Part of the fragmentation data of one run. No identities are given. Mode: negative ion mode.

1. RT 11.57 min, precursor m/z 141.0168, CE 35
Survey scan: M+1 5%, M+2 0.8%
[
(59.0135,999)
]

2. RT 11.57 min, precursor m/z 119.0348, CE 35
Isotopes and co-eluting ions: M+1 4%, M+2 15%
[
(59.0136,999)
]

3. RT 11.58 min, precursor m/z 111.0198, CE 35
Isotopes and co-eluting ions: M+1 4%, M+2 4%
[
(65.7978,373)
(83.0047,306)
(95.5725,295)
(99.7921,321)
(100.9585,300)
(111.0194,999)
]

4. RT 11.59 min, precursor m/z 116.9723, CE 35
[
(59.0134,999)
(69.5742,318)
(70.9354,349)
(71.3320,307)
(78.5262,314)
(79.9671,331)
(82.7977,314)
(93.1390,387)
]

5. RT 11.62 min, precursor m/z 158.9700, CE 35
[
(59.0135,999)
(61.0176,53)
]

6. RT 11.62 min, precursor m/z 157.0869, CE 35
[
(59.0135,999)
]

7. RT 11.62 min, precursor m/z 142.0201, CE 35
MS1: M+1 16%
[
(59.0135,999)
(59.0477,48)
(60.0167,186)
(100.9041,50)
(107.9045,52)
(115.8615,62)
]

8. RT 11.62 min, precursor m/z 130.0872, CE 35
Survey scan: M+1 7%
[
(55.1014,517)
(69.4504,493)
(82.8006,479)
(87.0432,607)
(107.8510,490)
(109.4903,515)
(110.4770,502)
(115.5112,475)
(130.0870,999)
]

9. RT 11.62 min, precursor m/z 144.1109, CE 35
[
(59.0135,582)
(61.9880,999)
(72.1012,463)
(135.0119,411)
]

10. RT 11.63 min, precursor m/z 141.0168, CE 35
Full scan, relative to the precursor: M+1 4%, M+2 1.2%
[
(59.0135,999)
]

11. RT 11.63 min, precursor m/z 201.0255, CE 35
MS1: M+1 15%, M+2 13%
[
(59.0135,999)
(201.0247,52)
]

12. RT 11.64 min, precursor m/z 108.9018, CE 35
[
(50.9944,932)
(59.4573,963)
(62.4636,849)
(62.9743,807)
(66.5343,999)
(77.3013,939)
]

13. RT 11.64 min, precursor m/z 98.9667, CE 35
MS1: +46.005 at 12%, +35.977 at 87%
[
(54.9886,204)
(56.0637,187)
(56.9233,202)
(59.0134,633)
(60.9928,999)
(82.9172,209)
]

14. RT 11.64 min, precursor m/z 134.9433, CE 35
[
(59.0134,999)
(83.0417,449)
(119.9556,484)
]

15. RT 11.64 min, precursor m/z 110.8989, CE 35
[
(65.7022,866)
(75.1934,999)
(75.5375,865)
(83.9598,843)
]

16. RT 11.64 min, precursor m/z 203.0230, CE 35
[
(58.2676,128)
(59.0135,999)
(60.7931,136)
(63.5487,122)
(85.1634,123)
(143.1074,397)
(146.3146,149)
(146.5567,132)
(173.5535,295)
(187.3067,122)
]

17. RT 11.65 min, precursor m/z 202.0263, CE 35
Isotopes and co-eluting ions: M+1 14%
[
(56.7401,131)
(57.7119,125)
(59.0135,999)
(63.5212,116)
(85.3922,138)
(107.3821,117)
(127.9067,130)
(138.7861,114)
(141.4674,123)
(183.7153,154)
]

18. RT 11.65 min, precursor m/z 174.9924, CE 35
[
(53.0783,142)
(59.0135,999)
(62.9700,147)
(90.0673,151)
(102.0965,151)
]

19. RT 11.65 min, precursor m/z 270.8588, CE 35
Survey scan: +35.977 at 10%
[
(73.1063,715)
(94.0871,874)
(94.1287,763)
(169.0517,806)
(182.1007,754)
(230.1545,806)
(233.1462,999)
(245.1094,816)
]

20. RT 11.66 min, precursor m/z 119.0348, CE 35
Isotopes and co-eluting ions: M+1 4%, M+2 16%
[
(59.0135,999)
]

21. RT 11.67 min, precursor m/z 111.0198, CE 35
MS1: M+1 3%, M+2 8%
[
(59.1134,314)
(73.7813,329)
(79.7366,324)
(85.1453,318)
(88.4519,330)
(109.0500,338)
(111.0194,999)
]

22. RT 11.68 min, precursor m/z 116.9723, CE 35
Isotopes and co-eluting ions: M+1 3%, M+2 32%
[
(59.0133,999)
(62.0876,298)
(73.0291,389)
]

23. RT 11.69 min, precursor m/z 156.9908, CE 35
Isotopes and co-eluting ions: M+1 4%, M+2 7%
[
(59.0135,999)
]

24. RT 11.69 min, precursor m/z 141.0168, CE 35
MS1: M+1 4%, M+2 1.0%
[
(59.0135,999)
]

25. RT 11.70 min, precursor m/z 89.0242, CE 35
[
(63.0834,401)
(79.9093,479)
(85.0807,462)
(89.0239,999)
]

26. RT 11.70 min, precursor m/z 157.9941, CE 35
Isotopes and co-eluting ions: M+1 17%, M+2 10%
[
(59.0135,999)
(60.0169,278)
]

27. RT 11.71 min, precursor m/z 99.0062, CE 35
[
(57.2629,260)
(59.0135,490)
(60.9929,999)
(63.4725,212)
(66.3491,252)
(68.2283,188)
(84.0961,200)
(84.5063,219)
(91.8205,220)
(95.5794,223)
]

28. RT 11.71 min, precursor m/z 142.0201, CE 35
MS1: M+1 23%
[
(59.0135,999)
(60.0169,233)
(62.8933,52)
(112.1197,54)
]

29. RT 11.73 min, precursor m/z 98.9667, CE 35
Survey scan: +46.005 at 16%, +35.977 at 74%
[
(50.2102,230)
(57.9088,217)
(59.0134,614)
(60.9926,999)
(61.3836,221)
(88.3424,227)
(91.6018,213)
(94.5956,235)
(96.1999,214)
(97.4053,240)
]

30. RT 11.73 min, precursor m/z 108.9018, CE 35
[
(52.6163,815)
(59.2132,844)
(61.1009,980)
(63.1577,806)
(93.8076,824)
(97.7605,784)
(98.5052,999)
(102.8304,906)
]

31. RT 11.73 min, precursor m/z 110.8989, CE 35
[
(59.0600,825)
(92.5090,999)
(93.4580,942)
(99.1482,951)
]

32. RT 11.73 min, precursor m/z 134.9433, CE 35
[
(59.0134,999)
(77.9026,540)
(108.8881,563)
]

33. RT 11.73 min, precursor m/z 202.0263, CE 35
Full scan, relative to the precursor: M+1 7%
[
(59.0135,999)
(61.9910,101)
(80.9028,109)
(115.0515,99)
(184.0776,94)
]

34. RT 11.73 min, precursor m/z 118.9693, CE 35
[
(59.0135,999)
]

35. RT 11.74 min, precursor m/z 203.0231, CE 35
[
(52.1391,113)
(59.0135,999)
(60.6053,115)
(79.3108,125)
(80.1876,111)
(117.4640,111)
(119.6108,117)
(143.1072,215)
(171.7615,118)
(173.5430,290)
]

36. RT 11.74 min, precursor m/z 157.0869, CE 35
[
(59.0135,999)
]

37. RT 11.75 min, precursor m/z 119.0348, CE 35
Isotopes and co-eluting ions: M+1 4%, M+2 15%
[
(59.0136,999)
]

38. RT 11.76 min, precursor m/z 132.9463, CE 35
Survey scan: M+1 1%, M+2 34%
[
(59.0135,999)
(71.0135,207)
(115.0032,138)
(118.1551,110)
]

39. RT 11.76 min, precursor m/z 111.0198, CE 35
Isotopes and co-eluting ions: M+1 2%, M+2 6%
[
(93.0559,366)
(96.1255,432)
(111.0195,999)
]

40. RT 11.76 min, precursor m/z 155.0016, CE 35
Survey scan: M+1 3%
[
(59.0135,999)
]

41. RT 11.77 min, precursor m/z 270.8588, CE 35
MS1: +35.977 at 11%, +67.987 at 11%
[
(104.0433,864)
(111.1053,778)
(113.0189,906)
(121.1505,812)
(125.1097,809)
(156.0901,999)
]

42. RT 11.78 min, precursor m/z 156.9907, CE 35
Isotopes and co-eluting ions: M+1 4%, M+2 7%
[
(59.0135,999)
]

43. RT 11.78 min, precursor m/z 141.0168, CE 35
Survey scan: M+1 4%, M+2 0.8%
[
(59.0135,999)
]

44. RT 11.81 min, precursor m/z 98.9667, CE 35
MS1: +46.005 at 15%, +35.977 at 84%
[
(59.0134,391)
(60.9928,999)
(70.0831,187)
(92.0325,246)
]

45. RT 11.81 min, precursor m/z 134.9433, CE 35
[
(59.0133,999)
(61.9632,350)
(66.0154,350)
(92.0254,334)
(98.0925,315)
]

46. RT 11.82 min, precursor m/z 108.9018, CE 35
[
(55.0318,967)
(81.7219,999)
]

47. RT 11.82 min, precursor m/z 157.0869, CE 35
[
(59.0135,999)
]

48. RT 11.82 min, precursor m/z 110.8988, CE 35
[
(76.6776,922)
(81.4655,867)
(85.6876,917)
(89.5065,866)
(91.2565,999)
(105.5050,912)
]

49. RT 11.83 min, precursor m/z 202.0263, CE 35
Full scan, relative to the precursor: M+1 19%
[
(51.0710,92)
(59.0135,999)
(60.0168,170)
(130.9131,131)
(140.9354,111)
(169.8240,117)
]

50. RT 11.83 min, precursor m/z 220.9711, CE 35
[
(50.0411,274)
(58.9682,272)
(59.0134,999)
(70.9855,342)
(76.9918,312)
(97.9362,301)
(139.1764,291)
(166.7925,329)
(166.9831,383)
]

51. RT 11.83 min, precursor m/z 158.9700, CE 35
[
(59.0135,999)
(60.0167,37)
(61.0176,51)
]

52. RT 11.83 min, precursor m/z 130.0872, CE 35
[
(51.3365,805)
(54.0093,868)
(55.7435,999)
(55.7596,844)
(57.1544,911)
(67.1583,907)
(121.4438,915)
(123.6183,884)
]

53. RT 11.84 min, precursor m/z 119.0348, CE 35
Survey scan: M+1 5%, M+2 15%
[
(59.0135,999)
]

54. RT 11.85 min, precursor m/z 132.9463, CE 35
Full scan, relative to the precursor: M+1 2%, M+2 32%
[
(50.2921,132)
(50.7973,137)
(51.1901,155)
(59.0135,999)
(71.0133,248)
(82.8483,126)
(91.1590,135)
(104.6516,137)
(115.0032,168)
(128.7001,153)
]

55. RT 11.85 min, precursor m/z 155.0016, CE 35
[
(59.0135,999)
]

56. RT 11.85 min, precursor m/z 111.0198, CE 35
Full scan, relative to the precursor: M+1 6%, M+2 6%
[
(50.6167,480)
(54.6707,561)
(55.3609,430)
(57.5101,465)
(66.6933,485)
(88.5228,551)
(107.5867,494)
(111.0197,999)
]

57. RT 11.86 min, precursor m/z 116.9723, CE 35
[
(59.0134,999)
(73.0291,649)
(78.0989,312)
(92.0178,264)
]

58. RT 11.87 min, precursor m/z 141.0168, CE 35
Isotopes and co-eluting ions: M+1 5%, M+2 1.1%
[
(59.0135,999)
]

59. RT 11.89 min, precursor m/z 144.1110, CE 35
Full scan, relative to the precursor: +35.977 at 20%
[
(55.0175,444)
(59.9114,383)
(61.9880,999)
(111.9920,466)
]

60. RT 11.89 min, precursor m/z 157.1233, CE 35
[
(59.0135,999)
]

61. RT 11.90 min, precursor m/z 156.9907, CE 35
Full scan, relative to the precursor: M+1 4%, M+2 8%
[
(59.0135,999)
]

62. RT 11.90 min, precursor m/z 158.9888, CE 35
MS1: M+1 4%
[
(59.0135,999)
(61.0176,47)
]

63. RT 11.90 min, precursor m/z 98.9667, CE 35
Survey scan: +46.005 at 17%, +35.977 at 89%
[
(51.5903,319)
(51.6841,315)
(55.3130,303)
(59.0134,841)
(60.9926,999)
(65.1246,326)
(65.7594,272)
(69.1253,277)
(69.1303,330)
(86.3882,265)
]

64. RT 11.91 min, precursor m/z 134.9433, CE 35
[
(59.0134,999)
(80.8698,333)
(86.9837,342)
]

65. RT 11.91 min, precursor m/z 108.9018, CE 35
[
(60.5908,924)
(73.9990,999)
(79.0367,903)
(97.4166,945)
]

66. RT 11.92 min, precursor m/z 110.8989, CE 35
[
(52.1908,959)
(74.8156,913)
(76.4339,999)
(103.4587,820)
(104.5925,894)
]

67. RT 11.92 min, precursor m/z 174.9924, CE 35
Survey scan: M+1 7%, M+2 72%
[
(52.9300,161)
(59.0135,999)
(60.6705,146)
(61.6263,165)
(62.8442,162)
(68.6009,145)
(74.2186,163)
(104.3567,145)
(119.6699,137)
(119.6750,165)
]

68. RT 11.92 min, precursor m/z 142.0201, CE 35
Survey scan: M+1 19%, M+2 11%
[
(55.0209,50)
(58.9750,52)
(59.0135,999)
(60.0167,180)
(63.9971,48)
(97.8719,57)
]

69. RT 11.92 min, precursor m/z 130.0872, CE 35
[
(50.2321,864)
(51.8530,822)
(53.2031,897)
(58.2010,999)
(62.4091,963)
(76.3114,850)
(97.2213,866)
(122.9406,884)
(126.2190,952)
]

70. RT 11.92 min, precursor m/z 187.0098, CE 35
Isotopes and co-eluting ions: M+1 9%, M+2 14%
[
(56.9864,434)
(59.0134,999)
(150.0040,616)
(150.0101,645)
(159.0141,556)
]

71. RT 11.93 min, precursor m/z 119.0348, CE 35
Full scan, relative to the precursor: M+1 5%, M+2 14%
[
(59.0135,999)
]

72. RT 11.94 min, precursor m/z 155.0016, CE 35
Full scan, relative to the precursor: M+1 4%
[
(59.0135,999)
]

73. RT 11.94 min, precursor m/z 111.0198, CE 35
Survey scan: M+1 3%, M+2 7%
[
(51.6282,287)
(53.4033,254)
(58.0371,293)
(60.3080,251)
(63.8585,253)
(65.4267,252)
(84.4573,284)
(94.9832,254)
(105.6849,288)
(111.0194,999)
]

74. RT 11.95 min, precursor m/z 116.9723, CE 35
[
(55.0735,300)
(59.0134,999)
(61.0689,321)
(73.0291,462)
(76.9643,318)
(77.0334,341)
(90.9778,296)
]

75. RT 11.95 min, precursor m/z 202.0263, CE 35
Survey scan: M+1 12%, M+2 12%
[
(57.0791,95)
(59.0136,999)
(135.1577,95)
(150.0032,110)
(194.8523,100)
(199.1168,106)
]

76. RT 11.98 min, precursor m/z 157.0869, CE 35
[
(59.0135,999)
]

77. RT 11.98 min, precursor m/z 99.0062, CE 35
[
(59.0134,414)
(60.9928,999)
(69.2933,213)
(74.5364,193)
]

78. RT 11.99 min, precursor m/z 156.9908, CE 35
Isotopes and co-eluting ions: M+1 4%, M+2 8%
[
(59.0135,999)
]

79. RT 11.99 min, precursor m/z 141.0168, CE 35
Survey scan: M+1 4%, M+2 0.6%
[
(59.0135,999)
]

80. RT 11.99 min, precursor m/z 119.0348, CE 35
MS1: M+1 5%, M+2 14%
[
(59.0135,999)
]

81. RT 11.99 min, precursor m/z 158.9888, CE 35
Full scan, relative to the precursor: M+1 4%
[
(59.0135,999)
(60.0167,31)
(61.0176,68)
]

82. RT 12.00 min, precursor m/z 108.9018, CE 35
[
(53.1447,753)
(53.7624,717)
(53.7644,750)
(63.4044,826)
(63.7960,999)
(66.1949,755)
(88.5370,784)
(89.3576,711)
]

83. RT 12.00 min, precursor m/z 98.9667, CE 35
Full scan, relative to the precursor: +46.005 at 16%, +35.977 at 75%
[
(50.5252,177)
(59.0134,360)
(60.9928,999)
(64.3021,163)
(74.2684,183)
(84.1818,192)
]

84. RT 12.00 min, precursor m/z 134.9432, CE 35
[
(58.0147,417)
(59.0134,999)
(64.9369,381)
(73.8883,483)
(124.9241,490)
]

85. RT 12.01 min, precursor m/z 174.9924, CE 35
[
(59.0135,999)
(81.9602,155)
(85.3339,179)
(92.5844,204)
(106.3027,175)
(150.3720,219)
]

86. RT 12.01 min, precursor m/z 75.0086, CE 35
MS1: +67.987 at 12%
[
(60.3453,470)
(60.6949,504)
(61.0938,440)
(63.5990,412)
(70.4431,398)
(75.0083,999)
]

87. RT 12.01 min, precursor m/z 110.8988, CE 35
[
(60.0445,995)
(69.1021,999)
(74.0279,924)
]

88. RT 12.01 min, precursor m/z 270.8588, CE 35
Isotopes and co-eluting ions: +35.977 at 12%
[
(59.0134,999)
(105.0452,629)
(108.1371,687)
(109.0165,575)
(132.9455,739)
(150.0062,753)
(159.1059,597)
(189.1310,646)
(232.7327,691)
]

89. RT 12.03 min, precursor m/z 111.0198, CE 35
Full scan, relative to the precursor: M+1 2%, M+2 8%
[
(53.2359,374)
(53.5971,389)
(55.5461,414)
(56.0727,373)
(69.3650,409)
(78.3186,345)
(86.9085,344)
(88.3920,399)
(99.2212,356)
(111.0194,999)
]

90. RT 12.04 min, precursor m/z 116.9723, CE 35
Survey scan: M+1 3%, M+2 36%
[
(56.3582,198)
(59.0135,999)
(63.4406,201)
(64.6989,203)
(66.1424,228)
(71.4800,184)
(73.0290,377)
(103.5790,251)
]

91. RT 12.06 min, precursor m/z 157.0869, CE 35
[
(59.0135,999)
]

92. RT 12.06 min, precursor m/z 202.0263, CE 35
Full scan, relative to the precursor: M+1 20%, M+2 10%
[
(59.0135,999)
(60.9705,107)
(77.9336,110)
(82.9694,107)
(92.1092,108)
(169.8240,124)
]

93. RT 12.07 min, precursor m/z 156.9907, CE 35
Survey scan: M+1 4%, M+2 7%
[
(59.0135,999)
]

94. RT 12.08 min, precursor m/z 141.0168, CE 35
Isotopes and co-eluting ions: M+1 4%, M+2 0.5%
[
(59.0135,999)
]

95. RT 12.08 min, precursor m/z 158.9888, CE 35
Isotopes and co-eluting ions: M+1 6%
[
(59.0135,999)
(61.0177,73)
]

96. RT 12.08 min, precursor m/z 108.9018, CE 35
[
(53.6034,670)
(62.1432,660)
(63.2325,999)
(69.2645,700)
(72.0392,618)
(76.1564,691)
(89.9509,659)
(91.9005,657)
]

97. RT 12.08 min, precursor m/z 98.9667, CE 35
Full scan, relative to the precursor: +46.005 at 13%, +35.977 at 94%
[
(51.4951,167)
(54.5142,231)
(59.0134,289)
(60.9928,999)
(80.1779,185)
(84.9782,183)
]

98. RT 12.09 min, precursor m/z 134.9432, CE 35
[
(59.0134,999)
(99.9249,552)
(125.8317,485)
]

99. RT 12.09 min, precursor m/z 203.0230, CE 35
[
(50.2226,119)
(55.9399,103)
(58.4132,104)
(59.0135,999)
(60.7478,115)
(72.7392,101)
(93.7559,105)
(143.1070,238)
]

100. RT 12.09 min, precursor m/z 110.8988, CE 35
[
(54.4582,779)
(62.0811,788)
(80.5978,999)
]

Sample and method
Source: Vibrio cholerae
Instrument: Thermo Fusion Orbitrap
Material: bacterial cells
Strain: N16961 background
Method: hilic neg
This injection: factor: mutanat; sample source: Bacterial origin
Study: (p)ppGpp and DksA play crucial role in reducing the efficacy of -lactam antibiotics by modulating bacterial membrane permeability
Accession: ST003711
